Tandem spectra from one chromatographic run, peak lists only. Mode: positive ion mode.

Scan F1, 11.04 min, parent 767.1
strong (>30%): 635.0
medium (5-30%): 380.1 497.9 521.4 542.0 563.1 569.0 585.3 588.8 600.2 607.2 641.0 645.9 695.3 744.5 749.9 751.6
weak (<5%): 506.0 587.7 606.5

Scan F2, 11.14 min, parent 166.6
strong (>30%): 134.7 152.4
medium (5-30%): 106.8 119.8 134.0 138.8 148.8 166.5
weak (<5%): 60.7 74.8 104.7 110.0 120.8 122.7 131.5 140.7 149.7 151.0

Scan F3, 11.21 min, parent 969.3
strong (>30%): 735.2 901.2 941.3
medium (5-30%): 370.8 489.3 495.1 538.1 550.1 580.1 608.1 667.2 685.3 698.3 699.4 715.3 732.3 784.2 856.3 861.2 925.7 950.3 956.6
weak (<5%): 290.6 743.2 761.0 823.8 866.5 951.2

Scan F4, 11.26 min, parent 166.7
strong (>30%): 134.6 152.5
medium (5-30%): 106.7 148.8 166.8
weak (<5%): 73.7 83.7 93.1 104.9 120.0 120.7 130.7 138.7

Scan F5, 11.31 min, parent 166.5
strong (>30%): 134.6 152.5
medium (5-30%): 148.7 151.6 166.4
weak (<5%): 104.9 106.8 119.9 124.6 133.6 137.7 138.9 150.1 150.9 156.6

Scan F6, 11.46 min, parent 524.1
strong (>30%): 220.0 246.6 358.9 396.6 399.4 409.8 445.3 450.9 479.8 506.0 514.8
medium (5-30%): 229.9 255.0 279.0 313.6 350.0 365.9 376.8 386.7 395.5 440.4 493.3 495.4 501.4 510.2 520.3
weak (<5%): 253.6

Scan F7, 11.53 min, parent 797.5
strong (>30%): 651.7 680.2 725.6 787.7
medium (5-30%): 540.8 595.0 630.9 654.9 657.6 660.7 671.5 684.1 697.9 703.8 713.0 778.9 780.1

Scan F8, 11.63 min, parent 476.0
strong (>30%): 352.0 380.1 458.9
medium (5-30%): 220.6 269.4 327.8 333.5 334.3 344.5 348.8 351.1 352.9 353.6 362.6 365.6 370.5 381.3 394.2 414.9 443.6 460.6 476.2
weak (<5%): 345.6 366.5 377.8 392.9 404.5 406.9

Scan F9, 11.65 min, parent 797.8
strong (>30%): 420.5 650.9 696.1 722.2 735.3 780.1
medium (5-30%): 460.9 552.8 576.2 665.2 671.4 743.1 752.9 764.5
weak (<5%): 657.4 695.1

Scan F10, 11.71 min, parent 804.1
strong (>30%): 412.5 413.1
medium (5-30%): 416.6 488.9 495.5 516.7 574.9 643.2 668.9 718.0 749.7 787.2
weak (<5%): 465.8 490.8 761.2 785.3

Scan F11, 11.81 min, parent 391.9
strong (>30%): 148.9 166.7 278.6
medium (5-30%): 112.6 260.3
weak (<5%): 111.8 148.3 150.0 163.0 180.6 258.1 259.4 261.6 279.7 376.5

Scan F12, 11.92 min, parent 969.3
strong (>30%): 488.9 715.2 735.1 901.2 941.4
medium (5-30%): 371.7 426.8 494.6 537.9 549.8 580.1 606.4 608.1 616.0 667.2 698.2 709.1 754.6 772.2 784.2 830.4 890.0 925.6 951.4
weak (<5%): 608.9 675.3 687.4 920.5

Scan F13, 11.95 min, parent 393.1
strong (>30%): 149.0 149.9 166.7 278.7 279.7
medium (5-30%): 150.8 167.7 255.3 259.9 260.6 261.4 262.4 280.7
weak (<5%): 112.6 121.0 163.4 165.1 168.8 180.8 198.3 250.1 276.6 340.9 350.1 364.9 374.8 389.5 392.7

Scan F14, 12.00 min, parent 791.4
strong (>30%): 343.8 586.2 746.0 754.0 772.3 791.1
medium (5-30%): 288.9 338.6 373.9 466.1 560.8 566.7 613.4 618.1 685.8 709.0 762.3 773.3 774.0

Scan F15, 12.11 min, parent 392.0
strong (>30%): 148.9 166.7 278.7
medium (5-30%): 259.6 260.4 279.7
weak (<5%): 112.6 149.9 162.8 166.1 261.3 277.6

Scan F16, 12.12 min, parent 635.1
strong (>30%): 313.9 617.1
medium (5-30%): 408.7 426.9 487.8 599.2 616.5
weak (<5%): 194.4 198.1 210.8 296.1 366.5 373.7 390.7 418.9 476.1 498.3 519.5 531.9 534.3 571.1 573.0 589.3 593.9 605.2 614.5 620.4 622.4

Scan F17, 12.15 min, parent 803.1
strong (>30%): 313.8 412.9 486.5 518.4 590.0 628.9 739.1 740.7 786.1
medium (5-30%): 482.0 644.0 650.2 657.1 678.6 701.1 758.5 771.7 794.1

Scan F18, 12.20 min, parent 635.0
strong (>30%): 313.9 617.0
medium (5-30%): 216.8 419.0 427.0 487.7
weak (<5%): 210.8 218.8 295.9 326.3 372.2 462.4 473.5 488.8 553.3 561.8 568.0 598.9 606.7 629.0

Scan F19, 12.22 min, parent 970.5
strong (>30%): 489.0 494.8 609.3 735.3 736.3 784.7 785.3 800.5 902.2 942.4
medium (5-30%): 361.8 539.0 549.0 558.1 577.0 602.9 608.1 715.2 716.1 733.1 746.0 767.2 772.2 773.1 775.2 857.1 952.2 970.3

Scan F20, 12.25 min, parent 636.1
strong (>30%): 313.8 618.1
medium (5-30%): 296.9 315.0 418.8 419.8 427.0 428.2 479.9 523.9 539.6 558.5 600.0 606.9 617.4 636.3
weak (<5%): 182.9 208.9 218.0 392.0 401.7 466.4 521.8 571.3 571.9 582.9 613.9 626.5

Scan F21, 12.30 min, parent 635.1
strong (>30%): 313.9 617.1
medium (5-30%): 295.9 418.9 426.9 487.9 598.9 616.5
weak (<5%): 216.7 278.0 307.1 345.3 390.8 408.7 426.1 518.5 519.9 558.0 568.6 572.8 586.2 588.9 612.9 626.2 635.3

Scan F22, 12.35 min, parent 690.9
strong (>30%): 465.5 646.3 647.0
medium (5-30%): 294.8 409.4 426.7 438.7 446.2 456.8 470.1 485.8 534.4 558.1 627.3 643.5 645.3 655.1 668.1 672.2 691.1
weak (<5%): 675.5

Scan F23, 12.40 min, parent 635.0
strong (>30%): 426.9 617.1
medium (5-30%): 313.9 546.3 598.8
weak (<5%): 211.0 216.8 295.8 408.2 408.9 418.9 487.7 519.9 528.9 591.1 624.0 626.8 635.2

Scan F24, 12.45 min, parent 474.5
strong (>30%): 351.7 352.3 365.9 380.5
medium (5-30%): 228.9 315.6 329.8 331.6 334.2 334.8 347.0 348.6 350.2 358.7 359.8 362.8 364.9 369.8 374.3 378.2 391.0 393.9 394.7 444.2 455.9 474.7
weak (<5%): 342.8 367.4

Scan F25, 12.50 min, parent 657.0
strong (>30%): 556.2 657.2
medium (5-30%): 595.2 613.3 639.2
weak (<5%): 245.8 295.8 336.0 361.9 413.9 440.7 458.9 506.3 525.7 539.0 540.0 598.2 610.9 612.4 624.3 638.4 642.6

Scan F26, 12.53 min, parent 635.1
strong (>30%): 314.0 617.1
medium (5-30%): 295.9 427.0 474.8 487.9 515.9 616.0
weak (<5%): 276.8 278.2 313.3 327.8 379.5 418.9 426.1 493.7 522.7 582.0 602.7 635.0

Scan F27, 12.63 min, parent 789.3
strong (>30%): 326.6 639.6 654.3 672.7 685.7 694.1 717.8 746.7 779.7
medium (5-30%): 596.4 630.2 674.3 688.0 703.3 742.2 751.2 772.1 789.3
weak (<5%): 766.2

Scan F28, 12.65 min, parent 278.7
strong (>30%): 148.7 166.8 204.6
medium (5-30%): 149.4 172.7 176.7 181.8 216.6 231.6
weak (<5%): 156.3 190.6 224.2 239.6 242.5 260.6 261.7 268.7

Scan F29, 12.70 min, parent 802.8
strong (>30%): 504.1 528.8 584.9 619.0 644.4 656.6 701.8 758.3 759.5 803.0
medium (5-30%): 226.9 244.0 376.8 412.9 543.0 554.0 559.1 603.0 660.9 686.2 764.7
weak (<5%): 659.2

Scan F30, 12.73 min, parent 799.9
strong (>30%): 459.3 514.5 531.0 622.6 642.1 782.4
medium (5-30%): 521.9 562.4 751.9 753.4 755.1 767.9 768.9 770.1 781.4

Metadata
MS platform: LCQ Advantage
Treatment: taurolithocholic acid (TLCA)
Run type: medium control
Data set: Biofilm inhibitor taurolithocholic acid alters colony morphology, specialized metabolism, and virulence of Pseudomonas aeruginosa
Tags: Bile acids, biofilms, taurolithocholic acid
MassIVE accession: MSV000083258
